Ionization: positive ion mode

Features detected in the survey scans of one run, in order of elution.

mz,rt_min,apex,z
588.315,6.02,2.1e3,-
628.292,6.03,6.4e3,-
333.623,6.03,4.0e3,-
645.281,6.03,2.7e3,1
327.077,6.03,4.1e3,1
457.400,6.04,1.8e4,1
167.548,6.04,3.0e3,-
354.288,6.04,3.2e3,1
255.232,6.04,2.3e3,-
314.306,6.05,1.4e4,1
313.235,6.06,3.1e3,-
245.914,6.06,2.4e3,-
229.142,6.07,3.7e3,-
530.288,6.07,3.3e3,1
272.936,6.07,8.0e3,-
289.153,6.08,3.5e3,-
472.341,6.09,1.2e4,1
282.903,6.09,4.7e3,-
257.979,6.09,3.9e3,-
219.896,6.09,3.3e3,-
502.297,6.09,2.7e3,-
61.008,6.10,6.0e3,-
247.894,6.10,2.6e3,-
616.343,6.10,2.4e3,-
266.247,6.11,2.4e3,-
231.907,6.11,5.1e3,-
299.896,6.11,2.2e3,-
330.336,6.12,9.1e3,1
235.169,6.13,1.4e4,-
272.933,6.13,8.0e3,-
508.341,6.13,3.4e3,1
386.327,6.14,1.2e4,1
528.309,6.14,1.1e4,1
475.411,6.14,3.0e3,1
479.260,6.14,4.9e3,-
219.899,6.14,3.4e3,-
572.297,6.14,2.8e3,1
246.623,6.15,3.0e3,-
365.135,6.15,2.8e3,1
319.224,6.15,2.4e3,-
454.291,6.15,1.4e4,1
424.553,6.15,1.2e4,-
313.273,6.15,1.0e4,1
446.322,6.15,3.3e3,1
546.354,6.15,2.6e3,1
476.271,6.15,2.5e3,-
423.252,6.15,2.3e3,-
570.355,6.16,8.0e3,1
332.330,6.16,2.9e3,1
279.233,6.17,1.5e4,1
580.292,6.17,9.8e3,1
597.282,6.17,3.2e3,-
518.322,6.18,1.8e4,1
309.624,6.18,5.1e3,2
276.654,6.18,2.6e3,-
335.189,6.18,2.2e3,-
286.310,6.18,5.6e3,1
457.277,6.18,3.0e3,1
268.301,6.19,3.2e3,-
515.272,6.19,2.9e3,1
281.247,6.20,3.6e3,-
339.288,6.21,1.5e4,-
522.355,6.21,6.6e3,-
259.631,6.21,4.7e3,2
502.289,6.22,4.6e3,1
475.215,6.22,3.3e3,-
229.142,6.23,4.0e3,-
247.891,6.23,2.4e3,-
474.360,6.23,7.6e3,1
303.231,6.24,5.4e3,1
125.086,6.24,3.3e3,-
363.288,6.24,2.2e3,1
118.122,6.25,1.4e4,-
504.308,6.25,8.7e3,1
160.987,6.25,4.7e3,-
796.542,6.25,1.3e4,1
548.297,6.25,5.7e3,1
231.907,6.25,4.8e3,-
605.309,6.25,2.1e3,1
414.336,6.26,1.1e4,1
332.328,6.26,7.6e3,1
217.104,6.26,4.6e3,-
412.343,6.26,4.2e3,-
801.497,6.26,2.3e3,1
332.332,6.26,7.1e3,1
229.139,6.26,3.7e3,-
219.896,6.26,2.7e3,-
354.282,6.26,2.6e3,-
292.655,6.27,5.1e3,2
757.469,6.27,1.1e4,1
253.235,6.27,2.5e3,-
297.260,6.28,4.4e3,1
611.249,6.28,2.5e3,-
401.287,6.28,2.2e3,-
316.231,6.28,7.1e3,1
151.096,6.28,7.1e3,-
329.209,6.28,6.9e3,1
255.628,6.28,6.3e3,-
530.324,6.28,4.3e3,1
691.462,6.28,4.0e3,-
375.205,6.28,3.9e3,1
352.305,6.28,3.3e3,1
331.178,6.28,2.2e3,-
398.327,6.28,2.2e3,-
622.195,6.28,2.2e3,-
454.509,6.29,1.4e4,-
449.198,6.29,1.3e4,1
336.309,6.29,9.0e3,1
538.244,6.29,7.4e3,-
255.631,6.29,6.4e3,-
490.224,6.29,4.5e3,-
729.413,6.29,4.0e3,1
380.335,6.29,3.4e3,1
433.233,6.29,3.1e3,1
288.600,6.29,3.0e3,-
560.225,6.29,3.0e3,-
282.277,6.29,2.9e3,-
510.212,6.29,2.9e3,-
165.106,6.29,2.5e3,-
472.214,6.29,2.3e3,-
692.486,6.30,2.3e3,-
494.290,6.31,1.4e4,2
647.436,6.31,7.7e3,-
664.725,6.31,7.5e3,-
685.395,6.31,5.6e3,1
513.262,6.31,3.6e3,2
505.275,6.31,3.2e3,2
343.197,6.31,2.4e3,2
374.188,6.31,3.3e3,2
390.337,6.32,1.6e4,1
603.297,6.32,1.5e4,1
564.315,6.32,1.2e4,1
526.301,6.32,8.9e3,2
502.351,6.32,8.4e3,1
280.174,6.32,7.6e3,-
507.325,6.32,6.9e3,2
289.177,6.32,6.5e3,-
318.623,6.32,6.5e3,-
497.977,6.32,6.3e3,-
602.273,6.32,6.0e3,-
318.117,6.32,6.0e3,-
524.300,6.32,5.5e3,1
586.304,6.32,5.4e3,1
618.247,6.32,4.2e3,-
269.647,6.32,4.2e3,-
259.658,6.32,4.2e3,2
557.798,6.32,4.0e3,2
991.670,6.32,3.8e3,1
356.528,6.32,3.5e3,3
258.130,6.32,3.4e3,-
762.975,6.32,3.4e3,-
277.665,6.32,3.2e3,2
619.266,6.32,3.1e3,1
258.643,6.32,3.0e3,-
565.782,6.32,2.8e3,-
327.121,6.32,2.7e3,-
648.271,6.32,2.5e3,-
534.789,6.32,2.3e3,-
296.623,6.32,2.3e3,-
603.409,6.32,1.2e4,-
301.633,6.32,1.1e4,2
595.258,6.32,5.3e3,1
177.956,6.32,4.7e3,-
280.671,6.32,3.8e3,-
664.245,6.32,3.3e3,-
297.147,6.32,3.2e3,2
277.669,6.32,3.2e3,2
570.265,6.32,2.9e3,-
326.111,6.32,2.7e3,2
304.609,6.32,2.3e3,-
620.690,6.33,1.4e4,-
480.308,6.33,1.2e4,1
528.309,6.33,8.5e3,1
641.367,6.33,7.6e3,1
269.643,6.33,4.1e3,-
665.260,6.33,3.9e3,1
321.181,6.33,3.1e3,-
319.607,6.33,2.3e3,-
277.154,6.33,7.7e3,-
604.438,6.33,4.9e3,1
473.267,6.34,4.9e3,-
559.383,6.34,1.8e4,-
544.337,6.34,4.7e3,-
337.274,6.34,4.3e3,1
547.235,6.34,2.9e3,-
400.339,6.34,2.5e3,-
307.264,6.35,9.8e3,1
280.657,6.35,7.9e3,2
229.142,6.35,3.1e3,-
570.358,6.35,3.0e3,1
606.309,6.35,2.1e3,-
299.169,6.35,4.2e3,2
553.311,6.36,1.1e4,1
560.407,6.36,6.8e3,-
82.014,6.36,3.0e3,-
167.548,6.36,2.9e3,-
516.383,6.37,7.5e3,1
168.026,6.37,2.6e3,-
219.899,6.37,2.3e3,-
399.250,6.37,1.4e4,-
509.288,6.37,9.6e3,1
488.583,6.37,8.4e3,-
229.139,6.37,3.5e3,-
233.190,6.37,3.0e3,-
359.205,6.37,2.4e3,-
493.540,6.37,2.3e3,-
315.180,6.38,5.8e3,-
437.200,6.38,5.7e3,-
255.144,6.38,2.8e3,2
261.130,6.38,2.6e3,-
118.065,6.38,1.5e4,-
472.360,6.38,1.2e4,1
465.260,6.38,7.8e3,1
356.278,6.38,6.9e3,1
231.910,6.38,4.1e3,-
449.506,6.38,4.1e3,-
121.064,6.38,2.5e3,-
271.154,6.39,9.3e3,1
272.936,6.39,7.0e3,-
377.208,6.39,4.2e3,1
546.363,6.39,2.8e3,-
502.343,6.39,2.4e3,-
266.935,6.39,2.1e3,-
428.335,6.39,9.9e3,1
405.467,6.39,9.0e3,-
125.083,6.39,3.0e3,-
573.303,6.39,2.1e3,1
391.244,6.40,3.5e3,1
227.127,6.40,3.3e3,-
277.216,6.40,3.1e3,-
231.907,6.40,4.3e3,-
400.701,6.41,1.5e4,-
422.325,6.41,1.3e4,1
435.308,6.41,6.4e3,2
416.351,6.41,4.1e3,1
341.269,6.41,3.6e3,-
484.293,6.41,2.4e3,-
463.267,6.41,2.4e3,-
303.232,6.42,3.5e3,1
408.293,6.42,1.0e4,1
430.276,6.42,6.8e3,1
470.216,6.42,2.4e3,-
270.316,6.42,2.3e3,-
316.230,6.43,9.6e3,-
126.989,6.44,3.8e3,-
251.642,6.45,2.4e3,-
412.343,6.45,2.3e3,-
259.631,6.45,1.8e4,2
518.257,6.45,1.6e4,1
475.213,6.45,1.4e4,-
462.298,6.45,1.2e4,1
480.533,6.45,3.3e3,-
301.606,6.45,2.4e3,-
339.289,6.46,1.4e4,1
498.231,6.46,2.7e3,-
440.312,6.46,1.3e4,1
354.287,6.46,2.7e3,-
520.309,6.46,2.5e3,2
470.383,6.47,5.7e3,-
590.330,6.47,2.9e3,-
562.244,6.47,6.8e3,1
272.666,6.47,5.3e3,2
475.411,6.47,4.2e3,-
485.265,6.47,3.0e3,-
629.311,6.47,2.2e3,-
322.632,6.48,9.4e3,2
623.298,6.48,5.9e3,1
289.658,6.48,5.3e3,2
560.311,6.48,3.6e3,1
485.260,6.48,3.3e3,-
541.326,6.48,2.4e3,2
499.297,6.48,2.2e3,-
504.344,6.48,1.5e4,1
460.278,6.48,1.1e4,1
284.330,6.48,1.0e4,1
238.627,6.48,8.7e3,-
476.244,6.48,6.5e3,1
546.277,6.48,5.7e3,1
433.201,6.48,4.6e3,1
506.286,6.48,4.3e3,1
314.642,6.48,3.5e3,2
302.634,6.48,2.6e3,-
258.130,6.48,2.4e3,-
260.658,6.49,1.7e4,-
566.313,6.49,4.2e3,1
494.322,6.50,6.4e3,-
530.324,6.50,1.0e4,1
259.648,6.50,7.6e3,-
283.261,6.50,6.5e3,-
564.299,6.50,2.4e3,-
338.345,6.51,1.1e4,-
318.879,6.51,1.1e4,-
332.331,6.51,9.8e3,-
101.951,6.51,8.7e3,-
310.313,6.51,7.1e3,-
151.035,6.51,5.7e3,-
100.112,6.51,3.8e3,-
147.084,6.51,3.4e3,-
77.038,6.51,3.3e3,-
132.055,6.51,2.5e3,-
448.339,6.52,9.7e3,-
426.731,6.52,8.9e3,-
167.548,6.52,3.2e3,-
389.262,6.52,2.9e3,-
476.374,6.52,1.2e4,1
400.304,6.52,4.8e3,-
392.352,6.52,3.6e3,1
572.369,6.53,8.1e3,1
317.209,6.53,3.7e3,-
481.313,6.53,9.3e3,-
257.979,6.53,2.8e3,-
788.613,6.53,2.1e3,-
502.288,6.54,5.9e3,-
363.319,6.54,4.1e3,1
165.045,6.54,2.6e3,-
300.992,6.55,7.7e3,1
468.308,6.55,2.2e3,-
574.313,6.55,5.0e3,1
82.015,6.55,3.5e3,-
319.224,6.55,2.2e3,-
383.406,6.56,2.5e3,-
508.304,6.56,6.5e3,-
367.283,6.56,4.0e3,1
279.233,6.56,2.1e3,-
301.140,6.57,7.4e3,-
399.175,6.57,6.0e3,-
371.100,6.57,3.2e3,-
355.068,6.57,2.9e3,-
317.206,6.57,3.9e3,-
421.269,6.58,5.7e3,-
283.223,6.58,2.2e3,-
788.619,6.58,2.1e3,-
510.355,6.59,8.6e3,1
466.327,6.60,3.4e3,1
398.363,6.60,3.2e3,-
824.535,6.62,3.6e3,1
239.969,6.62,8.2e3,-
283.261,6.62,6.9e3,1
343.193,6.62,4.3e3,-
261.130,6.62,3.4e3,-
556.396,6.62,2.7e3,1
251.636,6.62,2.5e3,-
503.260,6.62,2.2e3,-
486.296,6.63,2.5e3,-
472.358,6.63,2.3e3,-
305.247,6.63,2.3e3,-
273.667,6.63,6.8e3,2
274.165,6.63,2.4e3,-
326.378,6.64,3.8e3,1
459.216,6.64,2.3e3,-
548.372,6.64,8.6e3,1
272.933,6.64,6.5e3,-
293.664,6.64,2.2e3,2
780.506,6.65,6.3e3,1
506.359,6.65,5.4e3,1
472.366,6.65,2.5e3,-
603.534,6.65,2.2e3,-
184.003,6.66,9.0e3,-
468.310,6.66,8.4e3,1
427.308,6.66,4.3e3,-
440.409,6.67,6.2e3,1
231.907,6.67,4.0e3,-
736.482,6.67,9.1e3,1
297.240,6.67,5.1e3,-
341.265,6.67,4.0e3,-
375.250,6.67,2.6e3,-
274.656,6.68,4.6e3,-
528.424,6.68,2.2e3,-
391.243,6.69,2.2e3,-
450.289,6.69,5.1e3,-
505.226,6.69,3.3e3,-
418.368,6.69,2.9e3,-
766.530,6.69,2.8e3,1
236.999,6.69,2.4e3,-
443.252,6.70,3.5e3,-
168.024,6.70,2.5e3,-
280.157,6.70,3.9e3,-
692.458,6.71,8.0e3,1
722.504,6.71,4.8e3,-
330.250,6.71,4.1e3,1
172.111,6.71,2.4e3,-
343.223,6.72,8.4e3,1
151.096,6.72,7.6e3,-
394.349,6.72,4.0e3,1
389.221,6.72,3.9e3,1
231.910,6.72,3.8e3,-
330.245,6.72,3.7e3,-
345.196,6.72,3.3e3,1
267.250,6.72,3.2e3,-
465.313,6.72,3.1e3,-
366.321,6.72,2.4e3,-
228.233,6.73,1.0e4,-
678.480,6.73,6.6e3,1
257.979,6.73,2.6e3,-
440.374,6.74,2.8e3,1
437.191,6.74,3.2e3,-
648.433,6.75,7.1e3,1
266.932,6.75,2.1e3,-
360.361,6.75,4.0e3,1
452.313,6.75,3.2e3,1
